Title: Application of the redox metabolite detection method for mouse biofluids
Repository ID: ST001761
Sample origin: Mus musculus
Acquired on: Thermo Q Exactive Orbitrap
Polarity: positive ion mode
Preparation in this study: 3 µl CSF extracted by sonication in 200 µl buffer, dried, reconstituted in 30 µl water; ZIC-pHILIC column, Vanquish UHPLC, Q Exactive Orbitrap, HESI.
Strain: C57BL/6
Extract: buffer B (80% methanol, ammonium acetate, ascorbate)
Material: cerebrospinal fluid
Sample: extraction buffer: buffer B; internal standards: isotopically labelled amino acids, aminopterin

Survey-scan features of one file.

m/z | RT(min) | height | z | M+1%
333.092 | 6.20 | 5.1e4 | - | -
171.076 | 6.20 | 4.3e4 | - | -
448.350 | 6.20 | 2.9e4 | - | -
194.048 | 6.20 | 2.9e4 | - | -
496.420 | 6.20 | 2.4e4 | - | -
629.553 | 6.20 | 2.0e4 | - | -
153.127 | 6.20 | 1.9e4 | - | -
248.977 | 6.22 | 8.5e4 | - | -
231.995 | 6.22 | 5.1e4 | - | -
204.050 | 6.22 | 4.6e4 | - | -
201.135 | 6.22 | 4.4e4 | - | -
158.068 | 6.22 | 4.3e4 | - | -
336.092 | 6.22 | 2.8e4 | - | -
466.918 | 6.22 | 2.4e4 | - | -
211.021 | 6.25 | 7.5e4 | - | -
380.983 | 6.25 | 6.9e4 | - | -
131.081 | 6.25 | 6.3e4 | - | -
318.950 | 6.25 | 5.1e4 | - | -
148.988 | 6.25 | 3.1e4 | - | -
404.236 | 6.25 | 2.9e4 | - | -
109.063 | 6.25 | 2.5e4 | - | -
170.118 | 6.25 | 2.4e4 | - | -
824.767 | 6.25 | 2.4e4 | - | -
550.217 | 6.25 | 2.0e4 | - | -
330.079 | 6.25 | 1.7e4 | - | -
142.097 | 6.27 | 4.8e4 | - | -
74.098 | 6.27 | 4.6e4 | - | -
186.944 | 6.27 | 2.9e4 | - | -
535.264 | 6.27 | 2.9e4 | - | -
288.253 | 6.27 | 2.3e4 | - | -
120.089 | 6.27 | 2.2e4 | - | -
370.431 | 6.27 | 2.2e4 | - | -
738.659 | 6.27 | 2.0e4 | - | -
270.279 | 6.27 | 1.9e4 | - | -
118.065 | 6.27 | 1.8e4 | - | -
333.299 | 6.30 | 3.2e4 | - | -
590.997 | 6.30 | 2.5e4 | - | -
874.782 | 6.30 | 2.3e4 | - | -
372.318 | 6.30 | 2.3e4 | - | -
653.030 | 6.30 | 2.1e4 | - | -
